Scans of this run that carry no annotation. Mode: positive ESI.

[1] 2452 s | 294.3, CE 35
249.0 100
250.1 10

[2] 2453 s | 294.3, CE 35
249.0 100
250.0 10

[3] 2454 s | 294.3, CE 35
249.1 100
250.1 10

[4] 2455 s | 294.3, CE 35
249.0 100
250.0 10

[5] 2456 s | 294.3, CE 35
249.1 100
250.1 8

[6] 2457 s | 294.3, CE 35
249.0 100
250.0 11

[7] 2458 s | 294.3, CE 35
249.1 100
250.1 8

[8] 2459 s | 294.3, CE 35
249.0 100
250.1 8

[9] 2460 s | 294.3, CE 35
249.1 100
250.2 14

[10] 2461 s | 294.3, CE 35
249.1 100
250.1 9

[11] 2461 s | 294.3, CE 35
249.0 100
250.1 8

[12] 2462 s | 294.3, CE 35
249.0 100
250.1 11

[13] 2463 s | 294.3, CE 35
249.1 100
250.1 10

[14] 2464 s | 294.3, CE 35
249.0 100
250.2 10

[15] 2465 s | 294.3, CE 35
249.0 100
250.1 11

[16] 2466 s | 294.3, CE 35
249.1 100
250.0 9

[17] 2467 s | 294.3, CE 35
249.1 100
250.1 8

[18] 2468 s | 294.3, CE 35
249.0 100
250.2 10

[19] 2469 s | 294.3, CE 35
249.1 100
250.0 9

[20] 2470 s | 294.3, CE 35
249.1 100
250.0 9

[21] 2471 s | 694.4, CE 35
243.2 10
261.2 19
335.3 13
353.3 100
497.4 18
514.2 5
514.9 49
659.3 11
676.7 5

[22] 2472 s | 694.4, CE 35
243.3 9
261.2 18
335.2 13
353.2 100
497.2 21
514.2 5
514.8 48
659.2 12
676.8 4

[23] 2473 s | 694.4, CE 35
243.2 9
261.3 17
335.2 15
353.3 100
497.3 20
514.2 11
514.9 44
659.3 10
676.9 6

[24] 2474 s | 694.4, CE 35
243.3 7
261.3 16
335.4 15
353.2 100
497.2 20
514.1 6
514.9 50
659.1 11
676.6 6

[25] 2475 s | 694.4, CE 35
243.3 9
261.3 20
335.3 13
353.2 100
497.2 18
514.1 9
514.9 47
659.1 10

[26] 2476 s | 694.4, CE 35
243.2 8
261.3 17
335.3 14
353.2 100
497.3 20
514.0 7
514.8 49
659.2 12
676.8 4

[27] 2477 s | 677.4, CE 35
365.2 7
421.2 4
513.3 100
514.3 30
515.3 7

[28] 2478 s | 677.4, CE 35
365.2 5
421.2 4
513.3 100
514.3 32
515.2 5

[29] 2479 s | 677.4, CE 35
353.3 4
365.3 8
513.3 100
514.3 27
515.3 6

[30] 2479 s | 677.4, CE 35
365.3 6
513.3 100
514.3 32
515.4 8

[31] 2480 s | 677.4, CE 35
365.2 8
513.3 100
514.4 22
515.4 5

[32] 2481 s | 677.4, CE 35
365.0 7
513.4 100
514.4 26
515.3 6

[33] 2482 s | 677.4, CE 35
421.2 5
513.2 100
514.4 28
515.4 5

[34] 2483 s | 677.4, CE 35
353.1 5
365.1 7
497.2 6
513.3 100
514.3 35
515.3 14
666.9 5

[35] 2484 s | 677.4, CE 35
365.3 6
421.2 6
513.3 100
514.4 29
515.5 6

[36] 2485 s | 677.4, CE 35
335.6 4
353.2 7
365.2 10
513.3 100
514.4 30
515.3 14
657.5 4

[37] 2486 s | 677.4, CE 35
347.2 4
353.2 14
365.2 9
497.1 6
513.3 100
514.4 20
515.4 9
657.4 6

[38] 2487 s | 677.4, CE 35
365.1 5
421.1 4
497.3 5
513.3 100
514.4 19
515.4 7

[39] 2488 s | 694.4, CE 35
243.2 8
261.3 17
335.2 14
353.2 100
497.2 22
514.0 7
514.9 49
659.3 9
676.7 6

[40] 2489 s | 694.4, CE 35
243.2 9
261.2 20
335.4 16
353.2 100
497.3 20
514.4 16
515.0 38
659.2 9
676.6 5

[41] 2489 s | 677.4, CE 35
347.3 4
513.3 100
514.3 20
515.3 6

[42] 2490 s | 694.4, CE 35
243.2 8
261.3 18
335.3 13
353.2 100
497.3 22
514.2 12
514.9 39
659.2 12

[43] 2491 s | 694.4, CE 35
243.3 8
261.2 21
335.3 15
353.2 100
497.2 19
514.0 6
514.8 50
659.1 11

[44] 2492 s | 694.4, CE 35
243.3 8
261.2 20
335.3 13
353.2 100
497.3 16
514.3 18
515.0 39
659.1 10
676.8 4

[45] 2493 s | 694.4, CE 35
243.3 9
261.3 21
335.3 14
353.3 100
497.2 21
514.2 10
514.9 41
659.1 9

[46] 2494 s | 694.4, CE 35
243.4 8
261.3 18
335.3 14
353.3 100
497.2 18
514.7 52
659.2 11

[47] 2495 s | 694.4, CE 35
243.3 7
261.2 18
335.4 13
353.2 100
497.2 23
514.8 52
659.2 12
676.7 7

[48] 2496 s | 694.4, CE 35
243.2 9
261.3 18
335.3 13
353.2 100
497.2 19
514.7 47
659.1 9
676.8 4

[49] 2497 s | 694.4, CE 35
243.2 8
261.2 16
335.2 14
353.2 100
497.2 23
514.0 6
514.8 45
659.2 11
676.9 4

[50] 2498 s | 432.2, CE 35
267.1 5
281.1 10
369.2 6
387.1 100
388.1 23

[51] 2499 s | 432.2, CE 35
263.2 5
281.1 10
369.2 8
387.1 100
388.2 21

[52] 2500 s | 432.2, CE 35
267.0 5
281.1 9
369.2 5
387.1 100
388.2 22

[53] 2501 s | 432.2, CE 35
267.1 6
281.1 9
369.1 7
387.0 100
388.2 22

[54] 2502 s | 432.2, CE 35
267.1 4
281.0 10
369.1 5
387.1 100
388.1 21

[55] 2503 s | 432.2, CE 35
263.1 4
267.0 5
281.0 10
369.2 7
387.1 100
388.1 20

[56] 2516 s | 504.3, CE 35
215.2 9
233.1 21
307.3 12
325.1 100
469.3 16
486.7 37

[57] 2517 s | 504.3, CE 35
215.2 7
233.2 21
307.2 10
325.1 100
469.1 16
486.0 6
486.9 36

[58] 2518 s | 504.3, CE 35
215.2 8
233.2 25
307.2 11
325.2 100
469.2 19
486.2 11
486.9 30

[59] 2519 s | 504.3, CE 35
215.1 8
233.2 23
307.2 11
325.2 100
469.3 16
486.2 8
486.9 33

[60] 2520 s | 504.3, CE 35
215.2 8
233.2 21
307.2 13
325.2 100
469.3 18
486.8 37

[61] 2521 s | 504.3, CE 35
215.2 7
233.2 22
307.3 12
325.2 100
469.2 16
486.2 5
486.8 31

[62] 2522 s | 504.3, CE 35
215.2 8
233.2 21
307.3 11
325.1 100
469.2 17
486.1 7
486.8 34

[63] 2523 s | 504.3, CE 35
215.2 6
233.2 23
307.3 12
325.1 100
469.2 18
486.0 6
486.8 36

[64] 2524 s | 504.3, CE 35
215.2 8
233.2 22
307.2 11
325.2 100
469.2 16
486.9 37

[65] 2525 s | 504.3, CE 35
215.3 7
233.2 22
307.2 12
325.1 100
469.3 15
486.0 6
486.8 35

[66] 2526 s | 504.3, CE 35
215.2 7
233.1 21
307.3 11
325.1 100
469.3 17
486.8 33

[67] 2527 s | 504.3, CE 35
215.2 8
233.1 23
307.2 12
325.1 100
469.2 15
486.2 11
486.9 30

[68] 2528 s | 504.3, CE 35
215.1 6
233.2 20
307.3 10
325.2 100
469.1 15
486.8 36

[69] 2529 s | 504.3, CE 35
215.3 6
233.1 21
307.3 13
325.1 100
469.3 13
485.9 4
486.9 39

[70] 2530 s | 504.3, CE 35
215.1 6
233.1 21
307.2 10
325.1 100
469.2 16
486.1 6
487.0 34

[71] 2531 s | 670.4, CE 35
237.2 6
311.2 27
329.1 100
473.3 8
489.9 8
490.7 56
635.3 10
652.7 9

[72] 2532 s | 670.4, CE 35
237.2 4
311.3 23
329.1 100
473.3 8
490.0 9
490.7 61
635.1 10
652.7 9

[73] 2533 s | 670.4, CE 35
237.3 5
311.3 29
329.1 100
473.3 6
490.0 11
490.8 58
635.3 10
652.7 12

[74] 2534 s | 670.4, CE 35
237.3 6
311.2 26
329.1 100
473.2 7
490.1 13
490.9 53
635.1 10
652.8 11

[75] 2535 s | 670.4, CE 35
237.1 5
311.2 28
329.1 100
473.2 9
490.0 8
490.7 58
635.2 11
652.7 11

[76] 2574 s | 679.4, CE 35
245.4 6
263.3 15
337.4 35
355.1 82
499.2 100
505.3 9
516.7 17
617.3 17
660.7 7
661.4 34

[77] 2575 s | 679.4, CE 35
245.2 9
263.2 24
337.3 39
355.1 93
481.2 6
499.3 100
516.7 23
661.2 51

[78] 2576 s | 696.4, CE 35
245.2 6
263.3 10
337.3 26
355.1 73
499.2 100
516.2 14
516.9 44
661.2 47
678.2 4
678.9 18

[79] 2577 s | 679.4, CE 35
245.3 13
263.2 19
337.4 36
355.2 74
481.2 4
499.3 100
516.6 17
660.6 4
661.2 43

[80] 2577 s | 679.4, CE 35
245.3 8
263.3 14
337.4 41
355.2 86
499.2 100
516.7 13
661.1 37

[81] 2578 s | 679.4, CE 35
245.2 10
263.2 19
337.3 31
355.1 74
499.2 100
516.8 16
661.2 32

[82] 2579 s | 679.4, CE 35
245.3 11
263.3 15
337.4 28
355.1 83
481.2 4
499.2 100
516.6 20
661.3 38

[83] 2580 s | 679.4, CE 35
245.3 12
263.2 15
337.3 28
355.1 73
481.1 6
499.2 100
516.4 7
517.1 10
661.2 39

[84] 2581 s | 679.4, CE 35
245.3 12
263.3 13
337.3 34
355.0 88
463.4 4
499.2 100
516.2 5
517.0 19
661.2 54

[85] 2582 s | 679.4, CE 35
245.2 11
263.3 21
337.3 31
354.6 5
355.3 67
499.3 100
516.5 10
517.2 6
661.1 41

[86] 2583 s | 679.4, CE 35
245.3 11
263.2 17
337.3 33
355.2 85
499.2 100
516.1 7
517.0 13
660.6 6
661.3 38

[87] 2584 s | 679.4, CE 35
245.3 15
263.3 19
337.2 34
355.1 74
481.3 4
499.3 100
516.4 10
517.2 11
661.2 45

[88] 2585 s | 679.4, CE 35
245.4 7
263.3 18
337.4 38
355.2 77
463.3 6
481.3 6
499.3 100
516.7 20
661.3 40

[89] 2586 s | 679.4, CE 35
245.3 14
263.3 16
337.2 39
355.0 78
499.2 100
516.8 19
661.2 53

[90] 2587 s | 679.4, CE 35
245.2 8
263.2 14
337.3 28
355.2 71
499.3 100
516.6 19
661.1 41

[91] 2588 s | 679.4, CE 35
245.3 8
263.2 14
337.3 32
355.2 75
481.1 5
499.3 100
516.9 13
661.1 37

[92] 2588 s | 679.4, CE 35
245.3 10
263.3 23
337.2 38
355.1 87
481.3 5
499.2 100
516.4 10
517.2 12
617.1 5
661.2 39

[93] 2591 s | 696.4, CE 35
245.2 6
263.2 11
337.3 25
355.1 71
499.2 100
516.2 15
516.8 44
661.1 51
678.7 25

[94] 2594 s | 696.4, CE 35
245.3 6
263.3 10
337.2 22
355.1 74
499.3 100
516.2 18
516.8 47
661.2 47
678.7 26

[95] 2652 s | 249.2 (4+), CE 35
101.1 6
115.0 37
117.0 11
173.0 100
174.0 5
175.0 6
231.0 6

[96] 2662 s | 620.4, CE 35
369.3 4
387.3 7
405.3 5
423.1 100
603.1 5

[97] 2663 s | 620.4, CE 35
387.2 6
405.2 5
423.1 100

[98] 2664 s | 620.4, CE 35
369.3 4
387.3 6
405.4 6
423.1 100

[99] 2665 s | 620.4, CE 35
387.3 6
423.2 100

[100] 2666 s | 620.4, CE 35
369.4 4
387.3 7
423.1 100

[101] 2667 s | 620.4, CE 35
369.4 4
387.3 5
405.2 4
423.1 100

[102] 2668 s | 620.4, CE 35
357.4 4
387.2 5
423.1 100

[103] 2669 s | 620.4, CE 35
369.3 4
387.2 5
423.1 100
603.1 5

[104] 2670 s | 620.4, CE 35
369.2 6
387.3 6
405.3 5
423.2 100
603.2 4

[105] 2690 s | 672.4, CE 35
313.3 48
330.5 11
331.2 100
475.2 77
492.0 15
492.9 88
637.2 54
653.1 4
654.1 6
654.8 39

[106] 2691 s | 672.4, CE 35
313.3 33
331.0 100
475.2 63
492.2 22
492.8 58
637.2 47
653.9 9
654.9 40

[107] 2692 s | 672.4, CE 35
313.3 35
331.1 100
475.2 69
492.0 14
492.8 78
637.3 46
653.5 4
654.7 47

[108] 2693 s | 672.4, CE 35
313.3 33
331.1 100
475.2 66
491.5 4
492.1 6
492.7 80
637.1 45
654.8 46

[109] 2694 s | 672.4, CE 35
313.4 36
331.0 100
475.2 68
491.9 9
492.7 67
637.1 41
654.0 8
654.7 32

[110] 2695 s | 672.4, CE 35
313.4 37
331.0 100
475.3 61
492.1 10
492.7 75
637.1 47
654.4 12
655.0 28

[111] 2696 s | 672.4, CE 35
313.3 35
331.0 100
475.2 69
491.9 12
492.8 85
637.1 43
654.7 46

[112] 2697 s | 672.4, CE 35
313.3 36
331.0 100
475.2 67
491.7 9
492.8 89
637.2 58
654.1 10
654.8 41

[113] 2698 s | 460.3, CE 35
295.0 7
397.2 6
415.0 100
416.1 20

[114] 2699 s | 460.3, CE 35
295.2 7
415.1 100
416.1 20

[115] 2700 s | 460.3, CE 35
295.1 6
415.1 100
416.1 23

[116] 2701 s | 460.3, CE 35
295.1 8
397.2 5
415.1 100
416.1 22

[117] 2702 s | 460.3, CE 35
295.0 8
397.1 5
415.1 100
416.2 19

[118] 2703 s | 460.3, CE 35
295.1 10
397.3 6
415.1 100
416.2 18

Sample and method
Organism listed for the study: Arabidopsis thaliana
Mass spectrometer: LTQ-FT (Thermo Fisher Scientific)
Run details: organism: Arabidopsis thaliana; ecotype: T87; tissue: culture cell
Dataset: Arabidopsis thaliana T87 culture cell metabolite analysis
